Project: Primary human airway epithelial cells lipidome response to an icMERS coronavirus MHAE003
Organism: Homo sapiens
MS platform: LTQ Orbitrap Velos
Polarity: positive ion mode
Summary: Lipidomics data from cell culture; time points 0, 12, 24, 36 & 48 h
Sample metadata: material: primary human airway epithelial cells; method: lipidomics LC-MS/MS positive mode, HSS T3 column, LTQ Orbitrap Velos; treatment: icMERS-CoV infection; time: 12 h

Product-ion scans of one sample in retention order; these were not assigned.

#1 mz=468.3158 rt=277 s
mz 123.1581 intens 22.9
mz 141.1361 intens 14.6
mz 157.2069 intens 10.0
mz 184.1199 intens 11.1
mz 329.3874 intens 14.7
mz 387.4487 intens 64.4
mz 405.3482 intens 100.0
mz 423.2378 intens 57.3
mz 439.7095 intens 9.7
mz 450.5403 intens 41.0

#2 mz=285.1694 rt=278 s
mz 123.1387 intens 18.3
mz 138.1438 intens 15.7
mz 156.1973 intens 15.2
mz 167.0498 intens 18.1
mz 197.2210 intens 16.7
mz 211.2126 intens 11.9
mz 239.2349 intens 34.5
mz 253.2650 intens 67.0
mz 267.2471 intens 100.0
mz 268.2266 intens 12.6

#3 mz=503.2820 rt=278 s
mz 181.0831 intens 20.6
mz 195.0985 intens 40.7
mz 239.1248 intens 19.4
mz 253.1404 intens 50.2
mz 297.1666 intens 15.0
mz 311.1819 intens 49.5
mz 369.2238 intens 17.3
mz 371.2029 intens 25.5
mz 429.2446 intens 32.3
mz 503.2817 intens 100.0

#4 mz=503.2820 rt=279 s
mz 181.1679 intens 18.0
mz 195.1396 intens 59.9
mz 239.2316 intens 19.3
mz 253.2241 intens 78.2
mz 297.2334 intens 15.3
mz 311.2542 intens 84.7
mz 369.3109 intens 39.3
mz 371.3088 intens 43.7
mz 429.3615 intens 100.0
mz 485.3961 intens 14.3

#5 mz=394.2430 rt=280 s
mz 99.1326 intens 11.0
mz 113.1352 intens 9.1
mz 123.1503 intens 8.8
mz 125.0199 intens 9.4
mz 209.1700 intens 11.5
mz 295.1877 intens 6.9
mz 313.3436 intens 8.6
mz 331.2320 intens 8.8
mz 376.4380 intens 36.6
mz 377.3597 intens 100.0

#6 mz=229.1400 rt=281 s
mz 156.1399 intens 5.9
mz 159.1298 intens 3.8
mz 167.1410 intens 4.3
mz 169.0881 intens 18.0
mz 183.2152 intens 38.8
mz 184.1079 intens 6.6
mz 187.2402 intens 7.1
mz 193.2484 intens 24.8
mz 211.2405 intens 100.0
mz 212.2301 intens 19.3

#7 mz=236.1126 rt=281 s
mz 113.0594 intens 20.5
mz 123.0802 intens 9.0
mz 124.0833 intens 4.9
mz 138.1273 intens 23.2
mz 159.0648 intens 100.0
mz 175.1119 intens 6.4
mz 177.1271 intens 4.3
mz 178.1215 intens 8.9
mz 218.1156 intens 10.9
mz 218.1526 intens 11.9

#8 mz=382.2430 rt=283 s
mz 97.1122 intens 12.7
mz 123.1412 intens 9.3
mz 140.1571 intens 100.0
mz 141.1147 intens 11.4
mz 283.3289 intens 10.7
mz 289.2826 intens 8.4
mz 294.3508 intens 10.8
mz 308.3404 intens 21.3
mz 364.4127 intens 83.6
mz 365.3429 intens 25.0

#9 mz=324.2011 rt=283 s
mz 237.2007 intens 7.0
mz 254.2883 intens 4.8
mz 267.2320 intens 5.9
mz 275.2651 intens 5.9
mz 277.3128 intens 6.2
mz 279.9937 intens 5.7
mz 292.3471 intens 12.5
mz 296.3489 intens 6.8
mz 306.3506 intens 100.0
mz 307.3490 intens 30.4

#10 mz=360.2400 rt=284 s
mz 123.1209 intens 8.9
mz 125.1367 intens 9.6
mz 139.1083 intens 8.8
mz 169.1120 intens 12.2
mz 239.1416 intens 9.0
mz 279.2431 intens 13.0
mz 297.2276 intens 86.3
mz 315.2256 intens 100.0
mz 342.3011 intens 13.8
mz 343.3419 intens 12.1

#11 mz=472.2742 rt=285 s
mz 383.3948 intens 13.3
mz 384.4223 intens 20.1
mz 403.2988 intens 68.0
mz 409.4407 intens 19.5
mz 411.4029 intens 14.3
mz 412.3272 intens 17.2
mz 440.4340 intens 12.1
mz 453.5461 intens 44.7
mz 454.3931 intens 100.0
mz 455.3345 intens 30.4

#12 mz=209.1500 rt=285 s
mz 127.0725 intens 3.3
mz 135.0803 intens 2.8
mz 135.1167 intens 2.4
mz 139.0725 intens 59.7
mz 163.1115 intens 2.6
mz 167.1065 intens 2.8
mz 180.1241 intens 2.2
mz 191.1066 intens 3.2
mz 191.1430 intens 2.5
mz 209.1508 intens 100.0

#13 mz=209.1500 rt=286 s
mz 113.1065 intens 5.5
mz 121.1232 intens 1.3
mz 123.0445 intens 2.7
mz 139.1322 intens 100.0
mz 149.1680 intens 4.8
mz 151.1361 intens 6.9
mz 153.1486 intens 1.8
mz 163.2007 intens 8.2
mz 167.1922 intens 12.5
mz 191.2229 intens 53.8

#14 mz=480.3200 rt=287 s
mz 123.1640 intens 22.9
mz 165.2081 intens 17.0
mz 167.1929 intens 15.4
mz 365.4454 intens 37.2
mz 383.3347 intens 21.0
mz 399.4068 intens 63.1
mz 417.3913 intens 100.0
mz 435.3669 intens 35.4
mz 462.4957 intens 49.9
mz 463.5140 intens 15.4

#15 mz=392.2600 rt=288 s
mz 97.1025 intens 27.6
mz 113.0527 intens 29.9
mz 123.1430 intens 33.1
mz 295.3065 intens 44.9
mz 311.2457 intens 66.8
mz 329.2402 intens 100.0
mz 347.4048 intens 23.3
mz 357.3241 intens 23.5
mz 374.3623 intens 84.4
mz 375.2996 intens 32.6

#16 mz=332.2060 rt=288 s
mz 169.1575 intens 8.9
mz 209.2393 intens 3.9
mz 227.2803 intens 5.6
mz 229.2253 intens 12.5
mz 239.1719 intens 3.4
mz 251.2922 intens 7.1
mz 269.2396 intens 100.0
mz 287.3221 intens 30.4
mz 297.2593 intens 22.9
mz 315.2928 intens 76.7

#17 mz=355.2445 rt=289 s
mz 165.0817 intens 5.7
mz 195.1236 intens 47.6
mz 209.1577 intens 3.8
mz 241.2325 intens 100.0
mz 277.2355 intens 11.3
mz 285.1864 intens 74.2
mz 285.9277 intens 4.0
mz 309.3113 intens 6.0
mz 323.2580 intens 8.9
mz 337.2894 intens 17.5

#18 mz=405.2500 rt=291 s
mz 123.0156 intens 17.2
mz 137.1716 intens 10.7
mz 329.3794 intens 12.9
mz 331.3969 intens 18.7
mz 341.2702 intens 40.7
mz 342.3592 intens 93.0
mz 369.3815 intens 10.4
mz 386.6784 intens 17.1
mz 387.4615 intens 100.0
mz 388.4072 intens 37.3

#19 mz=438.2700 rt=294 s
mz 115.1520 intens 15.6
mz 123.0988 intens 30.3
mz 357.2183 intens 16.1
mz 364.3800 intens 17.2
mz 375.3623 intens 20.6
mz 380.3293 intens 21.9
mz 393.3438 intens 35.5
mz 420.4940 intens 100.0
mz 421.4202 intens 34.4
mz 430.1040 intens 17.3

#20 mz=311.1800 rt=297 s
mz 123.1667 intens 8.7
mz 140.0681 intens 13.1
mz 153.1536 intens 6.2
mz 237.2430 intens 14.2
mz 253.3086 intens 20.0
mz 255.2682 intens 20.2
mz 275.3431 intens 9.4
mz 292.7165 intens 9.0
mz 293.3299 intens 100.0
mz 294.3573 intens 7.0

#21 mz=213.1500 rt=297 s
mz 115.1253 intens 4.6
mz 143.1585 intens 4.5
mz 149.1073 intens 6.2
mz 153.1441 intens 39.3
mz 155.1633 intens 19.8
mz 167.1825 intens 33.7
mz 181.1672 intens 5.8
mz 185.2273 intens 97.6
mz 195.1922 intens 100.0
mz 196.1628 intens 16.0

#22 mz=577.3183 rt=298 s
mz 253.1996 intens 43.2
mz 255.2185 intens 27.0
mz 311.2814 intens 52.1
mz 313.3041 intens 37.6
mz 325.3394 intens 23.7
mz 371.3300 intens 43.3
mz 385.3753 intens 38.3
mz 429.3841 intens 22.0
mz 445.4330 intens 57.5
mz 503.4824 intens 100.0

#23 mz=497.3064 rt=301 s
mz 195.1056 intens 33.3
mz 239.2670 intens 51.7
mz 271.1518 intens 59.0
mz 365.4079 intens 23.4
mz 403.2947 intens 25.1
mz 421.2985 intens 100.0
mz 437.3815 intens 31.3
mz 439.4675 intens 82.4
mz 465.4308 intens 81.3
mz 479.3897 intens 55.3

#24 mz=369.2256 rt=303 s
mz 237.1742 intens 50.7
mz 255.2081 intens 27.4
mz 295.2290 intens 100.0
mz 299.3603 intens 22.6
mz 309.2850 intens 71.5
mz 311.2565 intens 52.1
mz 322.3581 intens 26.2
mz 337.2920 intens 24.3
mz 351.3138 intens 98.7
mz 352.3337 intens 15.7

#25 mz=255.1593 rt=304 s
mz 123.1416 intens 14.1
mz 137.1466 intens 8.3
mz 166.1914 intens 5.9
mz 195.1808 intens 73.8
mz 195.9009 intens 8.9
mz 197.2168 intens 8.6
mz 209.2432 intens 7.7
mz 223.2328 intens 10.7
mz 237.2771 intens 100.0
mz 238.2431 intens 9.0

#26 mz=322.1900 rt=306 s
mz 181.2084 intens 10.7
mz 221.2745 intens 14.6
mz 244.2705 intens 11.6
mz 252.2890 intens 16.9
mz 259.1997 intens 13.5
mz 277.3480 intens 15.3
mz 286.0752 intens 22.3
mz 287.2505 intens 77.7
mz 304.3205 intens 100.0
mz 305.3412 intens 44.1

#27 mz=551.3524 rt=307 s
mz 215.1903 intens 57.3
mz 227.0752 intens 43.7
mz 343.2807 intens 40.5
mz 439.4100 intens 40.7
mz 457.2949 intens 50.1
mz 475.3685 intens 90.8
mz 477.3674 intens 100.0
mz 493.4742 intens 53.0
mz 495.4181 intens 78.5
mz 533.4880 intens 58.1

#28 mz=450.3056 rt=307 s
mz 113.1379 intens 33.3
mz 123.1659 intens 100.0
mz 141.1736 intens 28.8
mz 329.2783 intens 39.4
mz 369.3102 intens 73.4
mz 387.3443 intens 94.6
mz 405.4070 intens 52.0
mz 415.2616 intens 54.1
mz 432.4516 intens 93.3
mz 433.5277 intens 38.0

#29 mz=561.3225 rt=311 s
mz 195.1434 intens 26.2
mz 253.2071 intens 60.7
mz 255.2201 intens 17.2
mz 297.2881 intens 18.3
mz 311.3004 intens 83.3
mz 369.3258 intens 80.4
mz 427.4171 intens 50.6
mz 429.3837 intens 43.7
mz 441.4902 intens 28.0
mz 487.4480 intens 100.0

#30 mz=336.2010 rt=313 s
mz 97.1364 intens 10.2
mz 111.1262 intens 9.6
mz 113.1533 intens 9.4
mz 139.1072 intens 6.8
mz 244.9936 intens 7.3
mz 262.3264 intens 17.2
mz 273.2992 intens 28.4
mz 301.3026 intens 17.0
mz 318.2973 intens 100.0
mz 319.2868 intens 26.1

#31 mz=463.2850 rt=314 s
mz 255.2166 intens 17.4
mz 369.3960 intens 45.9
mz 376.4182 intens 20.0
mz 387.4380 intens 18.6
mz 389.4368 intens 25.6
mz 400.3904 intens 34.9
mz 405.4426 intens 47.1
mz 431.4349 intens 33.3
mz 445.4153 intens 75.2
mz 446.2789 intens 100.0

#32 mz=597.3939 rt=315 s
mz 123.1417 intens 9.5
mz 181.1875 intens 15.5
mz 215.1625 intens 33.1
mz 255.1964 intens 10.7
mz 273.2447 intens 24.1
mz 502.8509 intens 9.5
mz 503.4740 intens 64.2
mz 521.4399 intens 100.0
mz 539.4020 intens 24.0
mz 579.5801 intens 10.5

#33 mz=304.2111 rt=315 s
mz 95.0850 intens 21.2
mz 99.0440 intens 24.6
mz 113.0591 intens 54.7
mz 123.0801 intens 32.8
mz 142.1215 intens 23.5
mz 147.0384 intens 17.2
mz 178.1520 intens 16.3
mz 182.1171 intens 100.0
mz 219.1282 intens 17.6
mz 220.1067 intens 44.8

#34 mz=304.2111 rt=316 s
mz 111.1474 intens 8.1
mz 142.1303 intens 9.8
mz 143.1843 intens 8.8
mz 191.1954 intens 6.9
mz 259.1552 intens 100.0
mz 260.0337 intens 10.1
mz 262.2926 intens 6.7
mz 269.1681 intens 15.8
mz 272.3367 intens 15.4
mz 287.3102 intens 37.5

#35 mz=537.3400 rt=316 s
mz 149.0442 intens 48.5
mz 167.0550 intens 22.3
mz 281.0502 intens 53.1
mz 282.0508 intens 53.2
mz 299.0607 intens 93.7
mz 300.0613 intens 100.0
mz 360.0279 intens 18.9
mz 415.0341 intens 20.7
mz 416.0357 intens 79.9
mz 504.1067 intens 16.8

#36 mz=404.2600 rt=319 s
mz 123.1585 intens 13.0
mz 157.1426 intens 11.4
mz 169.2045 intens 18.2
mz 195.2204 intens 12.1
mz 323.3064 intens 18.5
mz 330.3136 intens 18.9
mz 341.2436 intens 100.0
mz 359.3972 intens 37.4
mz 386.4026 intens 34.2
mz 387.3414 intens 33.8

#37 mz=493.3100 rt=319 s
mz 285.2289 intens 13.7
mz 361.3940 intens 14.3
mz 399.3322 intens 22.2
mz 412.4302 intens 24.8
mz 417.4987 intens 18.7
mz 419.4492 intens 26.0
mz 433.3664 intens 13.5
mz 435.4028 intens 100.0
mz 461.4865 intens 12.8
mz 475.4677 intens 45.2

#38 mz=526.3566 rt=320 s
mz 123.1200 intens 19.3
mz 452.4533 intens 16.9
mz 463.4937 intens 16.8
mz 466.5305 intens 24.1
mz 468.4598 intens 29.8
mz 481.4002 intens 17.1
mz 491.2870 intens 28.2
mz 494.4779 intens 18.8
mz 508.3579 intens 100.0
mz 509.2740 intens 83.2

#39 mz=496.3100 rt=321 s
mz 113.0491 intens 18.8
mz 123.0927 intens 27.3
mz 365.3434 intens 30.0
mz 399.3549 intens 34.9
mz 415.4397 intens 24.1
mz 433.4989 intens 24.3
mz 438.4669 intens 21.8
mz 440.3660 intens 18.6
mz 478.4153 intens 100.0
mz 479.4659 intens 20.6

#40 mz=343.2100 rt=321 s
mz 123.0828 intens 12.9
mz 183.1661 intens 13.1
mz 255.3143 intens 31.3
mz 269.2495 intens 17.6
mz 280.3477 intens 19.7
mz 283.3455 intens 17.0
mz 307.3295 intens 14.4
mz 311.3741 intens 26.8
mz 325.3796 intens 100.0
mz 326.2688 intens 19.4

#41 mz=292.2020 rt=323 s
mz 208.1811 intens 3.1
mz 209.1758 intens 31.6
mz 218.1940 intens 3.7
mz 221.2427 intens 100.0
mz 222.1933 intens 30.8
mz 247.1712 intens 4.6
mz 257.2276 intens 3.8
mz 273.3359 intens 5.9
mz 274.2690 intens 38.7
mz 275.2636 intens 8.4

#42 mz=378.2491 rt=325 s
mz 97.0437 intens 22.7
mz 99.1172 intens 83.1
mz 113.0402 intens 26.8
mz 141.1271 intens 24.9
mz 157.1859 intens 34.2
mz 315.2437 intens 40.5
mz 333.3018 intens 91.4
mz 343.3357 intens 25.7
mz 360.3881 intens 100.0
mz 361.3008 intens 53.7

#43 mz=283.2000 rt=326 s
mz 123.0985 intens 4.4
mz 137.1165 intens 4.1
mz 139.1412 intens 3.4
mz 140.1631 intens 6.2
mz 169.0985 intens 4.7
mz 225.1843 intens 7.1
mz 237.2695 intens 10.9
mz 251.2630 intens 23.5
mz 265.2858 intens 100.0
mz 266.3179 intens 3.9

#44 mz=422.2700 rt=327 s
mz 97.0646 intens 20.3
mz 99.0439 intens 15.9
mz 99.0801 intens 12.0
mz 101.0592 intens 11.2
mz 111.0802 intens 13.9
mz 113.0594 intens 27.0
mz 123.0799 intens 13.9
mz 127.0750 intens 13.0
mz 376.2589 intens 22.6
mz 377.2614 intens 100.0

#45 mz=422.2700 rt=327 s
mz 111.1087 intens 20.5
mz 113.0994 intens 21.8
mz 123.1051 intens 31.6
mz 125.1092 intens 13.2
mz 127.1479 intens 12.8
mz 325.3098 intens 20.9
mz 341.3368 intens 12.3
mz 359.2903 intens 42.7
mz 377.4162 intens 100.0
mz 404.3676 intens 79.9

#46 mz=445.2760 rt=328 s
mz 181.0829 intens 34.1
mz 195.0986 intens 43.7
mz 237.1454 intens 27.7
mz 253.1405 intens 45.3
mz 255.1561 intens 46.1
mz 313.1625 intens 38.5
mz 313.1974 intens 81.2
mz 371.2358 intens 56.4
mz 385.2551 intens 90.8
mz 445.2746 intens 100.0

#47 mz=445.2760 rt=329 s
mz 181.2273 intens 9.7
mz 195.2100 intens 13.1
mz 313.3711 intens 71.8
mz 327.3547 intens 10.2
mz 329.3709 intens 9.8
mz 367.4465 intens 8.1
mz 371.4114 intens 71.3
mz 385.4412 intens 100.0
mz 427.4976 intens 15.3
mz 429.2885 intens 53.3

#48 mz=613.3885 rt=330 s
mz 215.1467 intens 23.4
mz 289.2924 intens 13.1
mz 355.2429 intens 13.0
mz 356.3207 intens 22.5
mz 357.2237 intens 24.2
mz 358.2024 intens 30.4
mz 519.4620 intens 41.6
mz 537.4768 intens 100.0
mz 555.5423 intens 34.5
mz 595.5863 intens 25.7

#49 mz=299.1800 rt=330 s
mz 155.1800 intens 2.8
mz 171.1308 intens 7.0
mz 198.2179 intens 2.0
mz 199.2455 intens 7.2
mz 211.2689 intens 8.5
mz 239.2076 intens 6.6
mz 240.0910 intens 1.8
mz 257.2303 intens 2.0
mz 264.2685 intens 2.4
mz 281.3305 intens 100.0

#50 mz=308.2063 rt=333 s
mz 73.9996 intens 10.1
mz 150.0022 intens 13.5
mz 202.0469 intens 14.2
mz 204.1647 intens 23.5
mz 211.2476 intens 12.9
mz 231.2502 intens 19.9
mz 236.0990 intens 18.1
mz 245.2367 intens 12.9
mz 250.2941 intens 84.1
mz 291.2687 intens 100.0

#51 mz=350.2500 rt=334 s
mz 123.1540 intens 11.7
mz 276.2486 intens 10.0
mz 287.2973 intens 30.1
mz 292.3048 intens 100.0
mz 304.2351 intens 10.4
mz 305.3517 intens 22.4
mz 315.2664 intens 11.3
mz 318.2705 intens 11.8
mz 332.3111 intens 99.1
mz 333.2204 intens 20.3

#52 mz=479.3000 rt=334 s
mz 339.3448 intens 23.3
mz 385.2632 intens 42.2
mz 403.4542 intens 51.1
mz 416.4538 intens 19.3
mz 420.8878 intens 20.2
mz 433.4797 intens 19.7
mz 447.4482 intens 18.2
mz 460.5175 intens 22.8
mz 461.4964 intens 100.0
mz 462.4454 intens 23.4

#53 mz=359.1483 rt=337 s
mz 91.0844 intens 26.5
mz 97.0971 intens 12.9
mz 127.0876 intens 30.3
mz 145.0794 intens 18.0
mz 219.1637 intens 8.3
mz 231.1706 intens 9.9
mz 249.1574 intens 35.5
mz 251.2007 intens 100.0
mz 267.1754 intens 55.9
mz 341.2769 intens 51.6

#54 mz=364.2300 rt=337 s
mz 97.0648 intens 36.3
mz 99.0440 intens 19.9
mz 99.0800 intens 17.8
mz 101.0596 intens 18.8
mz 113.0595 intens 71.0
mz 143.1176 intens 90.4
mz 144.1209 intens 35.7
mz 221.1496 intens 20.4
mz 292.2009 intens 100.0
mz 346.2122 intens 55.0

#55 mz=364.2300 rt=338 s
mz 99.0419 intens 20.0
mz 113.1126 intens 54.9
mz 123.1481 intens 26.1
mz 143.1406 intens 16.5
mz 171.1456 intens 22.3
mz 227.2685 intens 20.5
mz 292.3580 intens 40.9
mz 319.3310 intens 42.2
mz 346.2727 intens 100.0
mz 347.3879 intens 28.5

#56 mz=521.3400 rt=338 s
mz 123.1013 intens 13.1
mz 197.2038 intens 16.1
mz 215.2222 intens 17.5
mz 409.4217 intens 16.7
mz 427.3701 intens 31.7
mz 445.3026 intens 44.9
mz 463.4218 intens 29.6
mz 485.5018 intens 100.0
mz 489.4074 intens 26.4
mz 503.4347 intens 54.7

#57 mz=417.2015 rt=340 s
mz 329.2085 intens 53.4
mz 353.3586 intens 46.0
mz 354.3226 intens 22.6
mz 371.4414 intens 64.0
mz 372.3851 intens 34.2
mz 382.3506 intens 18.9
mz 385.3372 intens 19.0
mz 398.4443 intens 35.9
mz 399.3886 intens 100.0
mz 400.3463 intens 34.6

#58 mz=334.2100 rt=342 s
mz 101.1133 intens 11.1
mz 111.1507 intens 9.6
mz 169.1482 intens 18.4
mz 171.1367 intens 19.0
mz 187.1105 intens 27.9
mz 260.3272 intens 13.0
mz 271.2733 intens 18.5
mz 289.3517 intens 19.1
mz 316.3475 intens 100.0
mz 317.2738 intens 33.2

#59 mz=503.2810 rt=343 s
mz 181.0831 intens 73.3
mz 195.0986 intens 99.0
mz 239.1249 intens 50.7
mz 253.1405 intens 100.0
mz 311.1821 intens 77.1
mz 313.1978 intens 52.9
mz 371.2342 intens 73.3
mz 429.2789 intens 55.9
mz 443.2968 intens 83.3
mz 503.2746 intens 54.6

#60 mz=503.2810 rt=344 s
mz 195.1960 intens 31.5
mz 253.3000 intens 33.9
mz 255.2608 intens 21.4
mz 311.3241 intens 51.3
mz 313.3233 intens 24.3
mz 371.4532 intens 69.1
mz 429.4459 intens 89.6
mz 443.4766 intens 100.0
mz 471.4275 intens 13.4
mz 485.5170 intens 16.1

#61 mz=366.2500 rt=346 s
mz 236.1028 intens 2.3
mz 251.1020 intens 3.3
mz 296.1906 intens 2.5
mz 320.1957 intens 13.3
mz 321.1990 intens 100.0
mz 334.1733 intens 2.0
mz 348.2089 intens 1.1

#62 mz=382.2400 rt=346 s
mz 123.0796 intens 60.1
mz 140.1431 intens 44.7
mz 241.1389 intens 71.4
mz 242.1425 intens 57.0
mz 258.8181 intens 38.0
mz 336.2175 intens 72.0
mz 337.2221 intens 100.0
mz 354.3712 intens 83.0
mz 364.2166 intens 39.8
mz 364.2322 intens 39.0

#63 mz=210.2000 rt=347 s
mz 114.1371 intens 4.4
mz 124.1414 intens 80.2
mz 127.1377 intens 12.8
mz 149.1367 intens 2.6
mz 154.1773 intens 52.8
mz 162.9288 intens 3.5
mz 166.0137 intens 1.9
mz 181.2159 intens 4.4
mz 193.1109 intens 100.0
mz 204.1682 intens 3.7

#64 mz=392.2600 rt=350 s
mz 97.1304 intens 19.1
mz 99.0996 intens 24.8
mz 113.1406 intens 41.3
mz 123.1022 intens 29.1
mz 157.0460 intens 19.5
mz 292.3640 intens 58.2
mz 329.3485 intens 100.0
mz 373.4323 intens 30.1
mz 374.3954 intens 88.2
mz 375.3729 intens 35.1

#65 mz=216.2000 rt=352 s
mz 143.1871 intens 1.8
mz 160.1509 intens 1.5
mz 163.1827 intens 14.0
mz 180.1072 intens 1.8
mz 181.2352 intens 57.2
mz 182.0507 intens 1.5
mz 189.1699 intens 10.3
mz 199.1990 intens 100.0
mz 200.1513 intens 3.8
mz 201.2402 intens 4.0

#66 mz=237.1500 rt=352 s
mz 121.0322 intens 17.2
mz 123.1514 intens 25.4
mz 137.1027 intens 15.7
mz 139.1474 intens 9.5
mz 159.2066 intens 8.7
mz 179.2214 intens 100.0
mz 180.0505 intens 12.4
mz 181.2112 intens 23.7
mz 201.1915 intens 23.3
mz 220.2149 intens 19.7

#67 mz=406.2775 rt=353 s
mz 292.3454 intens 89.9
mz 304.3456 intens 100.0
mz 305.3529 intens 44.3
mz 320.3686 intens 71.7
mz 334.3915 intens 29.5
mz 343.3427 intens 21.2
mz 344.4104 intens 22.4
mz 361.3523 intens 61.5
mz 362.3353 intens 54.9
mz 388.4425 intens 49.6

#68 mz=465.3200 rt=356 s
mz 156.2057 intens 20.1
mz 174.2014 intens 43.9
mz 292.2894 intens 31.7
mz 402.2843 intens 12.8
mz 405.3904 intens 5.1
mz 407.4366 intens 7.8
mz 420.4761 intens 7.3
mz 433.4419 intens 4.5
mz 447.4286 intens 100.0
mz 448.2824 intens 13.1

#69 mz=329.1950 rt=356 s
mz 97.1140 intens 16.0
mz 123.1340 intens 67.2
mz 139.0959 intens 15.9
mz 253.1786 intens 26.1
mz 255.2763 intens 22.3
mz 269.3031 intens 30.1
mz 297.3056 intens 70.8
mz 301.3462 intens 14.9
mz 311.3285 intens 100.0
mz 312.3697 intens 22.8

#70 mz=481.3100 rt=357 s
mz 157.1216 intens 6.0
mz 215.1997 intens 5.6
mz 371.4250 intens 9.9
mz 394.4380 intens 9.3
mz 405.3295 intens 100.0
mz 421.4248 intens 15.3
mz 422.7094 intens 6.9
mz 423.4035 intens 66.0
mz 462.5362 intens 6.2
mz 463.4265 intens 25.2

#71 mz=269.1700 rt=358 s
mz 113.1434 intens 2.1
mz 137.1395 intens 2.2
mz 165.2045 intens 4.6
mz 183.1506 intens 2.0
mz 207.1563 intens 3.1
mz 209.2229 intens 19.1
mz 223.2239 intens 13.0
mz 233.2933 intens 19.3
mz 251.3077 intens 100.0
mz 253.1991 intens 5.6

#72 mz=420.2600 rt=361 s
mz 123.0269 intens 12.1
mz 341.2952 intens 13.7
mz 357.2587 intens 22.8
mz 362.3753 intens 9.9
mz 374.3417 intens 24.3
mz 375.3227 intens 100.0
mz 385.4033 intens 14.5
mz 388.4479 intens 9.3
mz 402.3719 intens 55.8
mz 403.3338 intens 38.0

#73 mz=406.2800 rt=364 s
mz 97.1288 intens 7.1
mz 155.1895 intens 6.5
mz 157.2018 intens 8.8
mz 304.3133 intens 100.0
mz 332.3982 intens 11.9
mz 343.3768 intens 32.1
mz 360.3430 intens 37.2
mz 361.3215 intens 60.2
mz 388.4561 intens 57.3
mz 389.3585 intens 20.1

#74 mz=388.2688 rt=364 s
mz 113.0743 intens 8.3
mz 123.1196 intens 9.4
mz 137.1535 intens 6.0
mz 179.2237 intens 6.8
mz 225.2269 intens 12.3
mz 285.3334 intens 5.8
mz 325.3525 intens 100.0
mz 343.4004 intens 35.1
mz 353.4079 intens 9.2
mz 371.3885 intens 41.9

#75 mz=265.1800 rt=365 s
mz 149.1911 intens 8.9
mz 195.1462 intens 18.1
mz 205.1656 intens 12.0
mz 207.2006 intens 11.4
mz 219.2208 intens 15.9
mz 229.2513 intens 12.0
mz 232.1943 intens 8.0
mz 233.2133 intens 45.0
mz 247.2216 intens 100.0
mz 248.1603 intens 7.7

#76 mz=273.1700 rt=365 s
mz 160.1711 intens 14.8
mz 215.1531 intens 24.3
mz 217.1640 intens 14.5
mz 226.2479 intens 4.9
mz 229.2851 intens 7.0
mz 231.2003 intens 27.3
mz 237.2972 intens 12.7
mz 245.3062 intens 16.0
mz 255.2562 intens 100.0
mz 256.2121 intens 23.8

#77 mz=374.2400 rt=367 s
mz 113.1117 intens 9.3
mz 271.3182 intens 17.4
mz 291.3273 intens 100.0
mz 300.3190 intens 19.2
mz 310.6866 intens 15.4
mz 329.2821 intens 60.1
mz 329.9511 intens 9.1
mz 339.3378 intens 22.1
mz 342.3980 intens 12.0
mz 357.4052 intens 85.2

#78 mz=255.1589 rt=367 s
mz 123.1107 intens 14.6
mz 137.0300 intens 15.9
mz 154.1345 intens 42.4
mz 195.2074 intens 44.0
mz 197.2402 intens 10.2
mz 209.2191 intens 10.2
mz 219.2494 intens 10.3
mz 236.2414 intens 28.0
mz 237.2466 intens 100.0
mz 238.1765 intens 17.1

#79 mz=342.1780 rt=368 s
mz 91.1202 intens 4.6
mz 213.2056 intens 14.5
mz 236.2700 intens 2.5
mz 258.2858 intens 2.8
mz 265.2360 intens 5.8
mz 269.2706 intens 3.5
mz 279.2982 intens 9.7
mz 296.3360 intens 3.3
mz 297.3304 intens 24.8
mz 325.3411 intens 100.0

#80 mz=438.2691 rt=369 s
mz 100.1117 intens 1.3
mz 138.0905 intens 1.2
mz 140.1423 intens 1.9
mz 143.1177 intens 3.0
mz 144.1198 intens 1.3
mz 292.2013 intens 48.0
mz 293.2045 intens 100.0
mz 375.2474 intens 9.1
mz 392.2498 intens 3.1
mz 393.2567 intens 25.0

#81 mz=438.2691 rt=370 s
mz 292.3511 intens 1.9
mz 293.3080 intens 5.4
mz 375.1985 intens 3.5
mz 378.3167 intens 1.5
mz 392.3853 intens 23.2
mz 393.3981 intens 100.0
mz 403.4173 intens 1.9
mz 406.2838 intens 2.6
mz 420.3877 intens 12.6
mz 421.4402 intens 3.7

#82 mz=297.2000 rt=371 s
mz 196.2465 intens 100.0
mz 219.2503 intens 16.0
mz 237.2950 intens 15.6
mz 239.2489 intens 12.6
mz 251.2966 intens 9.8
mz 253.3028 intens 20.2
mz 261.3285 intens 11.8
mz 265.3019 intens 52.1
mz 279.3461 intens 77.8
mz 280.2639 intens 9.9

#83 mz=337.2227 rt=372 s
mz 101.1110 intens 2.6
mz 169.1206 intens 3.5
mz 226.2624 intens 6.1
mz 241.2937 intens 2.3
mz 265.3068 intens 4.0
mz 293.3623 intens 25.5
mz 302.3362 intens 2.5
mz 319.7319 intens 2.5
mz 321.3877 intens 100.0
mz 322.3788 intens 4.7

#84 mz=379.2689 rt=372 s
mz 140.1425 intens 1.9
mz 265.1760 intens 3.1
mz 266.1802 intens 5.0
mz 277.1761 intens 2.8
mz 278.1801 intens 6.5
mz 309.2028 intens 7.9
mz 310.2061 intens 23.6
mz 334.2125 intens 14.0
mz 335.2150 intens 100.0
mz 362.2324 intens 3.6

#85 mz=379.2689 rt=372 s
mz 265.3176 intens 1.5
mz 309.3499 intens 5.6
mz 310.3861 intens 3.0
mz 334.3892 intens 20.2
mz 335.3577 intens 100.0
mz 335.9603 intens 13.6
mz 362.3550 intens 3.7
mz 363.3663 intens 1.1

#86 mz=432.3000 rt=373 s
mz 123.1371 intens 19.5
mz 311.2932 intens 8.9
mz 351.2477 intens 27.5
mz 359.3382 intens 9.7
mz 369.2521 intens 80.5
mz 386.4280 intens 9.0
mz 387.3166 intens 38.7
mz 397.3738 intens 26.3
mz 414.3374 intens 61.4
mz 415.3364 intens 100.0

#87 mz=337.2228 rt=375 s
mz 179.2055 intens 3.1
mz 252.2953 intens 6.0
mz 253.2635 intens 16.0
mz 277.3241 intens 2.7
mz 279.2933 intens 4.9
mz 292.3404 intens 5.1
mz 309.3277 intens 6.9
mz 319.3399 intens 48.9
mz 320.3277 intens 100.0
mz 320.9396 intens 10.3

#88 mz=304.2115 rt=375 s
mz 113.1226 intens 18.8
mz 127.1160 intens 19.3
mz 185.1277 intens 11.2
mz 185.9641 intens 7.6
mz 211.2573 intens 100.0
mz 234.2882 intens 19.2
mz 237.2693 intens 19.1
mz 259.2365 intens 8.0
mz 287.2735 intens 93.1
mz 287.9386 intens 18.5

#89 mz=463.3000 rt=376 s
mz 157.0978 intens 25.6
mz 369.3678 intens 83.0
mz 376.4135 intens 78.5
mz 387.4185 intens 48.8
mz 400.4233 intens 35.8
mz 403.2892 intens 25.6
mz 405.4073 intens 70.2
mz 418.3934 intens 72.2
mz 445.4792 intens 100.0
mz 446.3932 intens 78.0

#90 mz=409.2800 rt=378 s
mz 292.2908 intens 89.6
mz 293.3019 intens 46.2
mz 332.3304 intens 23.6
mz 333.3370 intens 13.4
mz 336.3261 intens 18.2
mz 360.3297 intens 11.1
mz 361.3331 intens 10.8
mz 364.3294 intens 17.2
mz 391.4138 intens 19.0
mz 392.3825 intens 100.0

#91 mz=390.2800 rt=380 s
mz 99.1228 intens 17.4
mz 123.1129 intens 19.1
mz 169.2055 intens 36.2
mz 277.2662 intens 16.3
mz 287.3022 intens 28.8
mz 327.3325 intens 62.6
mz 345.3833 intens 52.1
mz 359.2799 intens 36.5
mz 372.4175 intens 100.0
mz 373.3466 intens 35.8

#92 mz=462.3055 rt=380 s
mz 123.1328 intens 18.1
mz 157.1190 intens 10.9
mz 169.1862 intens 10.5
mz 365.3764 intens 15.7
mz 381.3328 intens 16.2
mz 399.3492 intens 57.0
mz 417.3292 intens 49.1
mz 427.4368 intens 20.5
mz 444.4322 intens 72.7
mz 445.3059 intens 100.0

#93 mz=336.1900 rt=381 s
mz 234.2669 intens 1.3
mz 252.2320 intens 61.6
mz 253.0963 intens 1.3
mz 273.2121 intens 2.7
mz 278.2452 intens 1.8
mz 291.3315 intens 1.8
mz 308.3037 intens 18.4
mz 317.2085 intens 1.2
mz 318.3036 intens 100.0
mz 319.2419 intens 3.9

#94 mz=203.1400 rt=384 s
mz 112.1074 intens 20.5
mz 133.1714 intens 10.8
mz 135.1798 intens 2.7
mz 147.1472 intens 7.8
mz 155.1812 intens 100.0
mz 156.0919 intens 9.1
mz 157.1215 intens 3.4
mz 161.1248 intens 6.9
mz 161.9935 intens 3.1
mz 170.1691 intens 10.4

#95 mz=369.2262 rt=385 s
mz 177.1424 intens 17.5
mz 183.1858 intens 14.5
mz 237.2846 intens 20.1
mz 295.2974 intens 42.1
mz 309.3635 intens 42.6
mz 311.2076 intens 16.9
mz 333.3877 intens 12.2
mz 337.3164 intens 24.8
mz 351.3571 intens 100.0
mz 352.3198 intens 27.2

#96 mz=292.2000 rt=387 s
mz 207.1666 intens 5.8
mz 209.2097 intens 71.2
mz 218.2068 intens 12.5
mz 222.2532 intens 8.1
mz 232.1817 intens 10.9
mz 247.2694 intens 7.6
mz 260.2165 intens 7.2
mz 273.2927 intens 12.2
mz 274.2693 intens 100.0
mz 275.2345 intens 28.0

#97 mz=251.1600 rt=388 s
mz 113.0393 intens 6.7
mz 123.1152 intens 69.1
mz 175.1059 intens 8.7
mz 191.1940 intens 21.4
mz 193.2119 intens 10.5
mz 205.1688 intens 15.1
mz 209.2107 intens 18.3
mz 215.2056 intens 29.4
mz 223.2085 intens 7.8
mz 233.2248 intens 100.0

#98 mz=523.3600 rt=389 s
mz 123.1447 intens 23.5
mz 364.3981 intens 18.5
mz 408.3760 intens 66.6
mz 411.3666 intens 46.1
mz 429.5163 intens 26.8
mz 436.4122 intens 22.5
mz 447.3341 intens 93.3
mz 465.4614 intens 57.0
mz 491.4368 intens 20.8
mz 505.3842 intens 100.0

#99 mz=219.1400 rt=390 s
mz 135.1423 intens 4.9
mz 159.1963 intens 6.6
mz 161.1622 intens 14.4
mz 163.1507 intens 5.8
mz 173.1616 intens 20.5
mz 175.1853 intens 6.7
mz 177.1903 intens 9.8
mz 191.1275 intens 17.8
mz 201.2102 intens 100.0
mz 201.9162 intens 14.9

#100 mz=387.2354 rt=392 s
mz 255.2367 intens 19.9
mz 271.2052 intens 34.1
mz 299.3103 intens 25.1
mz 313.3618 intens 16.8
mz 327.2761 intens 29.8
mz 341.3610 intens 17.2
mz 342.3261 intens 64.5
mz 355.4148 intens 25.7
mz 369.3571 intens 100.0
mz 370.3199 intens 46.4

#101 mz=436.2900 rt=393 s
mz 100.1118 intens 5.4
mz 101.0589 intens 2.1
mz 127.1115 intens 2.1
mz 288.1684 intens 2.2
mz 289.1728 intens 5.6
mz 292.2011 intens 19.0
mz 354.2247 intens 2.7
mz 372.2265 intens 16.2
mz 373.2303 intens 100.0
mz 378.2441 intens 4.1

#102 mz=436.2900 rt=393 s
mz 123.1658 intens 8.0
mz 292.2834 intens 19.3
mz 337.3840 intens 6.3
mz 372.4434 intens 18.6
mz 373.3225 intens 100.0
mz 378.3898 intens 14.6
mz 390.4716 intens 5.5
mz 391.3618 intens 50.1
mz 418.3638 intens 80.5
mz 419.3910 intens 13.6

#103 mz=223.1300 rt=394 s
mz 99.1106 intens 8.0
mz 101.1308 intens 8.7
mz 123.1546 intens 21.5
mz 137.1285 intens 4.8
mz 149.0648 intens 25.7
mz 153.1871 intens 10.2
mz 165.1721 intens 31.6
mz 177.2053 intens 11.1
mz 179.2248 intens 7.6
mz 205.2587 intens 100.0

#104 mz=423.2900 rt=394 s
mz 277.1754 intens 2.7
mz 292.2012 intens 27.2
mz 332.2323 intens 2.3
mz 353.2292 intens 1.3
mz 360.2270 intens 48.6
mz 378.2375 intens 100.0

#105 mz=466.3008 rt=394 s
mz 140.1429 intens 100.0
mz 205.1357 intens 27.8
mz 283.2993 intens 29.6
mz 292.1934 intens 41.7
mz 335.0246 intens 29.5
mz 338.0732 intens 32.3
mz 372.2281 intens 51.1
mz 407.2389 intens 37.3
mz 409.2537 intens 65.9
mz 450.0502 intens 29.1

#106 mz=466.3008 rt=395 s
mz 372.3182 intens 84.8
mz 390.2896 intens 100.0
mz 407.3604 intens 52.3
mz 408.3494 intens 85.3
mz 409.3705 intens 42.6
mz 419.4999 intens 39.6
mz 422.4466 intens 43.7
mz 435.2667 intens 32.5
mz 448.4429 intens 36.1
mz 449.4053 intens 87.9

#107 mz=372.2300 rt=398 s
mz 256.2553 intens 3.8
mz 269.1257 intens 5.3
mz 270.2009 intens 4.4
mz 288.2662 intens 100.0
mz 289.2372 intens 9.6
mz 309.2642 intens 13.3
mz 326.2988 intens 6.1
mz 327.2997 intens 62.1
mz 354.3031 intens 52.0
mz 355.2907 intens 56.5

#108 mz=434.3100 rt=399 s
mz 123.1268 intens 13.7
mz 332.3179 intens 10.0
mz 333.2752 intens 100.0
mz 371.2346 intens 27.6
mz 374.3761 intens 8.8
mz 376.3405 intens 13.9
mz 389.3368 intens 84.3
mz 399.3937 intens 11.9
mz 416.3809 intens 53.7
mz 417.2932 intens 23.6

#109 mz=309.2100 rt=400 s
mz 123.0994 intens 12.9
mz 193.2079 intens 6.7
mz 207.2475 intens 6.4
mz 225.2200 intens 8.2
mz 249.2081 intens 8.5
mz 251.2596 intens 14.9
mz 263.2380 intens 8.5
mz 273.2589 intens 11.6
mz 277.3356 intens 6.0
mz 291.3004 intens 100.0

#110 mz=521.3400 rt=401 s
mz 181.2291 intens 30.5
mz 196.2511 intens 16.6
mz 215.1841 intens 69.5
mz 409.4268 intens 21.1
mz 427.2790 intens 21.3
mz 445.3609 intens 100.0
mz 461.5067 intens 12.9
mz 463.5086 intens 74.7
mz 489.4508 intens 23.1
mz 503.5760 intens 41.8

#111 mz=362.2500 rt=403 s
mz 99.0970 intens 7.2
mz 123.1529 intens 16.1
mz 141.1477 intens 8.6
mz 157.1898 intens 6.8
mz 169.1803 intens 15.2
mz 261.2439 intens 6.9
mz 299.2880 intens 17.5
mz 317.3610 intens 12.1
mz 344.3881 intens 100.0
mz 345.3935 intens 21.1

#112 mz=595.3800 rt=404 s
mz 181.1251 intens 18.7
mz 215.0768 intens 28.9
mz 467.4821 intens 20.4
mz 483.4726 intens 24.8
mz 501.4287 intens 28.8
mz 519.4343 intens 100.0
mz 535.4028 intens 20.9
mz 537.4709 intens 95.9
mz 563.3479 intens 22.2
mz 577.5032 intens 78.1

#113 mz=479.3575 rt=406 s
mz 292.2761 intens 16.5
mz 364.3971 intens 12.1
mz 392.3246 intens 100.0
mz 416.3834 intens 12.2
mz 419.4091 intens 4.9
mz 421.3901 intens 13.5
mz 434.3845 intens 8.9
mz 447.3933 intens 5.5
mz 461.4115 intens 14.3
mz 462.3995 intens 8.7

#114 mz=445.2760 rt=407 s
mz 255.2942 intens 20.6
mz 329.3191 intens 16.3
mz 357.4107 intens 13.7
mz 382.4548 intens 15.4
mz 387.4051 intens 10.9
mz 400.4492 intens 14.2
mz 413.5082 intens 15.3
mz 415.5116 intens 14.7
mz 427.4873 intens 37.9
mz 429.3086 intens 100.0

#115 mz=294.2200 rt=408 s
mz 123.1656 intens 7.8
mz 179.9999 intens 7.0
mz 196.1214 intens 8.1
mz 211.1137 intens 3.9
mz 249.2558 intens 7.6
mz 259.2753 intens 4.6
mz 266.2960 intens 7.1
mz 276.3239 intens 100.0
mz 277.3355 intens 13.3
mz 279.3112 intens 7.3

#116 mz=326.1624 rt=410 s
mz 123.1129 intens 5.9
mz 243.3007 intens 100.0
mz 252.2967 intens 16.0
mz 255.3146 intens 6.7
mz 270.2497 intens 8.3
mz 280.2975 intens 7.8
mz 291.7225 intens 8.7
mz 307.3774 intens 13.3
mz 308.3643 intens 90.3
mz 309.2932 intens 34.3

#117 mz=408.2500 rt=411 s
mz 292.3181 intens 100.0
mz 292.9904 intens 9.6
mz 332.3783 intens 28.1
mz 360.3735 intens 13.0
mz 361.3909 intens 6.0
mz 362.3166 intens 7.7
mz 363.3318 intens 5.4
mz 374.4180 intens 1.8
mz 390.4007 intens 4.6
mz 391.3496 intens 1.8

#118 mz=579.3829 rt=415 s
mz 171.2114 intens 24.5
mz 181.1468 intens 15.5
mz 215.1529 intens 28.9
mz 273.2585 intens 21.1
mz 408.3935 intens 17.5
mz 485.4550 intens 26.4
mz 503.4762 intens 100.0
mz 521.5018 intens 95.6
mz 547.5019 intens 30.9
mz 561.5203 intens 35.1
